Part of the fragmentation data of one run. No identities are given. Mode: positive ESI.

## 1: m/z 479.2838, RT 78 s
479.284 999
477.265 25
344.191 50
343.190 225
327.158 13
263.081 7

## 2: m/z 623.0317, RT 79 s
623.032 999
558.015 304
541.006 96
540.004 954
477.985 359
475.989 210
457.980 66
455.983 187
415.966 125
413.970 137
393.964 220
373.957 41
353.949 45
351.951 81
331.944 121
329.948 42
289.930 68
269.924 39

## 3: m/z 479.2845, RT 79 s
479.284 999
477.267 26
345.192 9
344.194 65
343.190 193
341.173 12
327.159 7

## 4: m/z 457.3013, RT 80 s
323.079 72
322.210 96
321.207 442
289.177 34
186.112 71
185.108 499
169.083 99
168.081 999
153.079 124
137.053 51
136.051 529

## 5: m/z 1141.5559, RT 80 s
1141.557 999
1116.576 45
1115.555 51
1114.569 185
1113.561 362
1045.509 37
1044.497 110
1016.510 42
890.426 46
794.370 54
793.375 93
766.380 38
765.374 69
668.331 69
622.025 69
600.322 32
571.274 42
349.174 50
321.179 46
295.165 75

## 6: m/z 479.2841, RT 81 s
479.284 999
477.270 38
477.179 9
462.318 8
345.195 10
344.195 51
343.190 257
341.174 21
327.170 8

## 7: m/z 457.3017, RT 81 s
339.077 42
323.077 89
322.211 134
321.206 405
289.178 37
186.111 56
185.109 487
169.083 86
168.080 999
153.077 103
137.055 55
136.051 556
108.054 31

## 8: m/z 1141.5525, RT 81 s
1141.556 999
1115.572 96
1114.561 252
1113.557 318
1045.510 54
1044.502 77
1016.504 54
947.454 62
795.367 56
794.382 90
793.383 101
766.369 104
765.368 85
696.320 80
663.326 57
622.027 103
479.293 53
349.179 115
321.180 55

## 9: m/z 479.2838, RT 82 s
479.284 999
477.268 86
344.192 62
343.189 284
342.183 11
341.171 24

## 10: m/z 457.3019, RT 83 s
323.077 35
322.213 115
321.207 518
319.195 36
289.178 38
186.114 64
185.109 474
169.083 112
168.081 999
153.079 81
137.055 51
136.051 423
109.074 52

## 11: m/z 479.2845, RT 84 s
479.283 999
477.270 77
344.193 41
343.189 197
341.176 12

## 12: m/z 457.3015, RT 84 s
322.209 139
321.207 536
319.189 38
289.178 32
186.113 69
185.108 546
169.083 103
168.080 999
153.079 134
137.055 33
136.051 482
135.056 33

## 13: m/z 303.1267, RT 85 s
303.126 162
226.078 91
225.075 431
199.057 40
189.071 34
147.020 277
133.075 33
121.002 105
106.009 49
105.042 428
105.005 999
95.020 39

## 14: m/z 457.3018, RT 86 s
322.209 79
321.206 395
186.112 63
185.108 458
169.084 102
168.080 999
153.078 134
137.055 45
136.051 522

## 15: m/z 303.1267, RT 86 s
303.125 102
226.078 32
225.074 439
199.092 39
147.021 323
131.060 59
120.999 31
115.027 35
106.044 69
106.009 106
105.041 584
105.005 999
77.006 32

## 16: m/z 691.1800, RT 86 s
691.179 248
655.208 32
602.023 31
479.094 73
477.094 56
455.129 71
454.126 85
453.123 331
451.103 56
449.103 65
436.107 47
435.109 164
417.156 61
240.037 87
239.033 389
238.048 46
217.065 38
216.070 123
215.067 977
212.038 90
211.035 782
201.022 33
200.020 278
199.041 178
198.040 999
193.024 167
182.006 113
180.027 66
157.054 34
154.045 35
129.970 63
86.065 101

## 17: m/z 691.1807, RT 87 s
691.179 195
655.207 38
479.095 31
477.098 71
455.131 72
453.122 250
451.101 79
449.103 61
436.115 50
435.111 123
417.153 56
413.122 41
257.045 38
240.037 51
239.033 412
238.048 57
221.022 46
216.071 86
215.068 926
212.039 109
211.036 816
201.022 31
200.019 265
199.041 109
198.040 999
193.025 137
182.008 68
180.029 79
157.055 40
154.046 39
129.970 57
121.076 68
86.065 140

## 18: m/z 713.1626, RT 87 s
713.163 360
681.187 34
680.185 121
679.184 464
678.188 385
677.187 999
636.195 34
635.193 102
634.204 75
633.195 262
575.151 44
475.104 30
431.115 45
215.069 39

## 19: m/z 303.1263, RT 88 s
303.129 99
225.074 283
203.088 52
160.100 71
147.020 335
133.074 59
106.009 87
105.041 500
105.005 999
91.024 79

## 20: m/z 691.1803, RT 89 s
691.180 166
655.205 39
479.093 36
477.098 57
455.127 44
454.126 72
453.125 195
451.097 58
449.102 52
436.110 40
435.109 137
417.154 50
240.036 39
239.033 379
238.048 53
227.069 34
217.080 48
216.069 105
215.067 975
213.031 43
212.039 97
211.035 819
201.022 44
200.019 362
199.042 125
198.040 999
193.025 165
182.006 128
180.027 98
163.994 36
157.054 34
154.046 45
129.970 54
121.074 40
86.065 112

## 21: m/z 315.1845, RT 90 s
315.184 76
269.177 38
227.125 55
213.109 176
209.114 44
199.092 123
188.096 116
187.092 999
173.076 36
171.059 130
157.042 67
147.056 71
145.041 57

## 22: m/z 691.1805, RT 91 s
691.181 169
655.196 35
602.022 35
479.092 35
477.098 52
455.123 61
454.123 47
453.126 254
451.097 45
449.103 80
437.107 34
436.111 31
435.113 125
419.153 31
417.157 45
391.121 38
240.036 54
239.033 366
238.048 35
227.068 34
221.023 37
217.076 59
216.071 121
215.067 941
213.033 35
212.040 91
211.036 878
200.019 360
199.042 122
198.039 999
193.022 164
182.006 63
180.027 117
129.969 60
121.074 55
86.065 103

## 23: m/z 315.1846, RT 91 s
315.183 116
227.124 113
213.108 129
209.115 70
199.092 195
188.095 162
187.091 999
173.075 50
172.066 48
171.059 115
157.043 39
147.057 70
145.042 109
143.061 47
131.060 63
129.044 45
117.044 42

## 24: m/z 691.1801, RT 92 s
691.181 176
655.198 47
602.023 34
479.094 34
477.093 48
455.128 58
454.127 30
453.122 201
451.099 41
449.101 68
441.116 32
435.112 92
417.157 32
240.035 32
239.033 274
238.051 38
227.068 36
217.077 50
216.070 89
215.067 864
212.038 65
211.036 668
200.019 271
199.041 103
198.039 999
193.024 151
182.008 68
180.028 73
157.054 67
129.970 59
121.076 52
86.066 90

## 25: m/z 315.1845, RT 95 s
315.186 82
269.177 45
227.159 34
227.125 48
213.109 201
209.114 33
209.080 36
199.092 143
188.097 92
187.092 999
181.080 35
173.076 76
172.063 31
171.096 36
171.059 172
169.076 30
159.057 49
157.043 63
147.056 68
145.041 81
134.088 37
131.058 51
130.973 31
129.042 47
117.043 34
98.067 42

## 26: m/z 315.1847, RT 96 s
315.189 127
269.173 39
228.126 45
227.128 87
226.118 32
213.110 105
209.112 49
200.097 34
199.094 114
188.095 167
187.092 999
171.096 54
171.060 124
157.084 45
157.038 32
147.057 107
145.041 75
133.077 33
129.043 34
105.041 64

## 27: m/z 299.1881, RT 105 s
299.188 292
284.165 61
197.114 110
171.094 37
169.079 115
147.092 47
146.080 120
145.077 999
131.059 55
130.052 82
129.047 33
128.037 33
95.057 32

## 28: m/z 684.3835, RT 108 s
622.036 64
513.298 50
418.236 50
417.237 149
291.130 210
290.126 856
263.131 38
262.130 98
210.129 33
165.088 82
164.085 999
99.014 307

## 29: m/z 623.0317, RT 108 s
623.032 999
558.015 282
541.005 90
540.004 842
477.985 329
475.989 189
457.978 57
455.983 167
415.966 120
413.970 140
395.959 43
393.964 214
373.957 37
353.947 37
351.951 71
333.939 40
331.945 105
329.949 34
291.926 36
290.915 38
289.931 55
269.924 37
125.965 39

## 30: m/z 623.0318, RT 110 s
623.032 999
558.015 281
541.007 97
540.004 936
478.985 37
477.986 345
475.990 194
457.979 64
455.983 185
415.967 122
413.971 131
395.960 40
393.964 208
373.957 40
353.948 40
351.951 96
331.944 105
290.915 38
289.931 61
287.936 38
269.923 38
125.965 37

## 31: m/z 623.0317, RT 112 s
623.032 999
559.018 36
558.016 287
541.008 95
540.004 842
478.983 37
477.985 331
475.989 203
457.979 59
455.982 166
415.967 115
413.971 122
395.960 38
393.963 202
373.956 38
353.947 42
351.951 81
333.940 39
331.944 110
329.948 37
291.927 35
290.915 36
289.932 55
269.924 43

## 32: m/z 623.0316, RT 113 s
623.031 999
559.018 35
558.015 271
541.006 100
540.004 881
477.985 350
475.989 193
457.979 56
455.983 166
415.966 121
413.971 112
393.964 194
373.956 35
353.947 39
351.951 75
333.939 37
331.943 107
291.927 35
289.930 54
287.936 36
269.923 37

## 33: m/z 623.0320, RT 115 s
623.032 999
558.015 286
541.006 100
540.004 922
477.985 322
475.990 207
457.977 67
455.982 190
415.966 126
413.971 135
395.959 41
393.963 197
353.947 48
351.951 78
331.944 105
329.948 38
291.926 36
290.915 37
289.931 69
287.935 37
269.924 40

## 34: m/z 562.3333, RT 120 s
562.333 999
520.322 42
503.317 34
502.313 147
460.302 25
443.286 18
442.297 55
417.318 17
416.307 23
311.177 19
238.128 37
178.102 26

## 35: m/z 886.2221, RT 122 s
886.221 767
853.247 93
852.242 170
851.246 151
850.249 380
829.216 47
828.204 132
827.202 88
826.200 243
794.224 55
793.223 167
792.222 345
791.228 410
790.224 999
718.165 43
622.028 40
595.089 41
424.092 60

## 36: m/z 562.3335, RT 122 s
562.333 999
503.321 40
502.309 225
442.292 53
416.306 29
293.041 27
208.158 26
178.103 36

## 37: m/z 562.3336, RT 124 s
562.331 999
502.310 163
443.285 50
442.292 98
344.174 57

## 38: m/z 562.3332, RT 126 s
562.332 999
546.319 50
503.316 47
502.312 229
442.289 50
435.113 53
416.305 56
416.205 49
282.085 67

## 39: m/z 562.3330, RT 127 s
562.334 999
520.326 51
503.309 73
502.309 169
442.286 45
416.309 39
306.197 44
282.079 102

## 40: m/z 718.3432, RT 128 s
566.277 183
565.289 168
564.282 416
440.185 60
439.176 302
438.183 262
437.178 684
313.081 59
312.069 222
312.010 33
311.078 151
310.072 677
285.077 40
284.072 408
284.016 35
283.079 117
282.151 41
282.077 999
190.072 47
121.038 43
100.082 62

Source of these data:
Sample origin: Moorena bouillonii
Instrument: impact HD
Study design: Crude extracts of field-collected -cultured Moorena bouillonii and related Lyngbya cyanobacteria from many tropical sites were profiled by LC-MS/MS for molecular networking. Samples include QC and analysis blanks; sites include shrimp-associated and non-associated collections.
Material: cyanobacterial biomass
Latitude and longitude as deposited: 13.60 N, 144.84 E
Shrimp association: shrimp
Setting: Guam
Extract: dichloromethane-methanol (2:1)
Data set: Moorena bouillonii extracts
MassIVE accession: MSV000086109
